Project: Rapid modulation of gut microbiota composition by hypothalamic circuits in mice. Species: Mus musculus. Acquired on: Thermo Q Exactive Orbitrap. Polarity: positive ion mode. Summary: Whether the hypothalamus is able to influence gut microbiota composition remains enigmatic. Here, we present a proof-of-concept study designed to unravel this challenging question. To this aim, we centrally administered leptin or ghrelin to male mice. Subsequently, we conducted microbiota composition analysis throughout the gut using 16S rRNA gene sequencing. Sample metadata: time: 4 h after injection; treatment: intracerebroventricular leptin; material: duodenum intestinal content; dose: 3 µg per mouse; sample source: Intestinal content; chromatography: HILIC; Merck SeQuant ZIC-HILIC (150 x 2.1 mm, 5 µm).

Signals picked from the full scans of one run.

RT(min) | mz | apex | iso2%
18.73 | 363.1384 | 4.3e4 | -
18.78 | 88.0757 | 1.0e6 | -
18.78 | 275.1710 | 1.6e5 | -
18.78 | 175.1441 | 7.0e4 | -
18.78 | 314.1454 | 6.4e4 | -
18.84 | 69.0449 | 1.5e5 | -
18.84 | 629.2628 | 5.2e4 | -
18.95 | 132.0768 | 7.0e5 | -
18.95 | 234.1446 | 5.5e5 | -
18.95 | 256.1263 | 1.1e5 | -
18.95 | 114.0984 | 9.5e4 | -
18.95 | 258.1097 | 6.1e4 | -
18.95 | 204.1230 | 3.5e4 | -
19.06 | 611.5432 | 5.3e4 | -
19.06 | 206.1021 | 3.1e4 | -
19.11 | 150.0583 | 1.2e6 | -
19.11 | 111.0554 | 9.3e5 | -
19.11 | 72.0809 | 5.0e5 | -
19.11 | 61.0287 | 2.8e5 | -
19.11 | 114.0620 | 2.8e5 | -
19.11 | 118.0662 | 1.9e5 | -
19.11 | 634.5404 | 1.3e5 | -
19.11 | 87.0553 | 7.1e4 | -
19.11 | 158.9640 | 6.8e4 | -
19.11 | 156.1495 | 6.3e4 | -
19.11 | 175.1161 | 4.5e4 | -
19.11 | 132.1069 | 4.2e4 | -
19.11 | 158.0812 | 3.9e4 | -
19.11 | 432.2798 | 3.8e4 | -
19.11 | 156.1019 | 3.7e4 | -
19.11 | 186.0761 | 3.5e4 | -
19.11 | 155.0751 | 3.2e4 | -
19.11 | 663.5737 | 3.1e4 | -
19.16 | 144.9821 | 1.1e6 | -
19.16 | 130.1590 | 9.4e5 | -
19.16 | 80.9480 | 1.1e5 | -
19.16 | 142.9480 | 1.0e5 | -
19.16 | 156.1383 | 8.1e4 | -
19.16 | 84.0664 | 4.5e4 | -
19.16 | 172.1331 | 4.2e4 | -
19.16 | 174.9533 | 3.3e4 | -
19.21 | 109.0761 | 1.0e5 | -
19.21 | 77.0364 | 3.4e4 | -
19.27 | 90.0522 | 6.8e4 | -
19.27 | 90.0578 | 6.3e4 | -
19.27 | 210.1123 | 4.5e4 | -
19.27 | 295.2263 | 3.9e4 | -
19.27 | 188.1281 | 3.7e4 | -
19.27 | 395.7153 | 3.6e4 | -
19.27 | 213.1232 | 3.5e4 | -
19.27 | 172.0967 | 3.4e4 | -
19.27 | 112.0393 | 3.3e4 | -
19.27 | 122.0710 | 3.3e4 | -
19.37 | 190.9793 | 3.9e4 | -
19.43 | 100.0757 | 1.8e6 | -
19.43 | 121.0841 | 6.2e4 | -
19.53 | 246.1809 | 1.2e5 | -
19.53 | 161.1648 | 8.7e4 | -
19.53 | 348.3105 | 6.4e4 | -
19.53 | 409.3137 | 3.4e4 | -
19.53 | 167.9225 | 3.3e4 | -
19.69 | 72.0809 | 4.0e5 | -
19.69 | 83.0410 | 5.2e4 | -
19.69 | 168.0654 | 3.1e4 | -
19.69 | 250.9027 | 3.1e4 | -
19.75 | 144.9821 | 1.1e6 | -
19.75 | 150.0583 | 8.8e5 | -
19.75 | 141.1134 | 4.5e5 | -
19.75 | 123.9408 | 2.0e5 | -
19.75 | 192.9444 | 1.8e5 | -
19.75 | 110.0601 | 1.3e5 | -
19.80 | 131.1292 | 1.7e5 | -
19.80 | 156.0655 | 4.3e4 | -
19.91 | 112.0869 | 1.3e6 | -
19.96 | 538.5183 | 3.2e4 | -
19.96 | 167.1179 | 3.1e4 | -
20.07 | 188.1757 | 8.2e5 | -
20.07 | 199.9172 | 3.3e4 | -
20.07 | 136.0870 | 3.2e4 | -
20.13 | 165.9254 | 9.0e4 | -
20.13 | 277.9217 | 3.9e4 | -
20.13 | 214.1185 | 3.3e4 | -
20.13 | 240.9436 | 3.2e4 | -
20.13 | 223.9616 | 3.1e4 | -
20.13 | 103.1230 | 3.1e4 | -
20.18 | 83.0673 | 4.0e4 | -
20.29 | 79.9898 | 5.5e5 | -
20.29 | 72.0809 | 4.2e5 | -
20.29 | 181.9882 | 3.0e5 | -
20.29 | 75.0998 | 1.3e5 | -
20.29 | 196.0039 | 7.4e4 | -
20.29 | 95.0635 | 3.4e4 | -
20.40 | 159.1492 | 1.7e5 | -
20.40 | 171.0056 | 6.2e4 | -
20.40 | 142.0975 | 4.7e4 | -
20.40 | 174.1600 | 3.3e4 | -
20.40 | 144.1383 | 3.1e4 | -
20.45 | 74.0713 | 9.3e4 | -
20.45 | 186.0073 | 7.6e4 | -
20.45 | 222.0548 | 5.8e4 | -
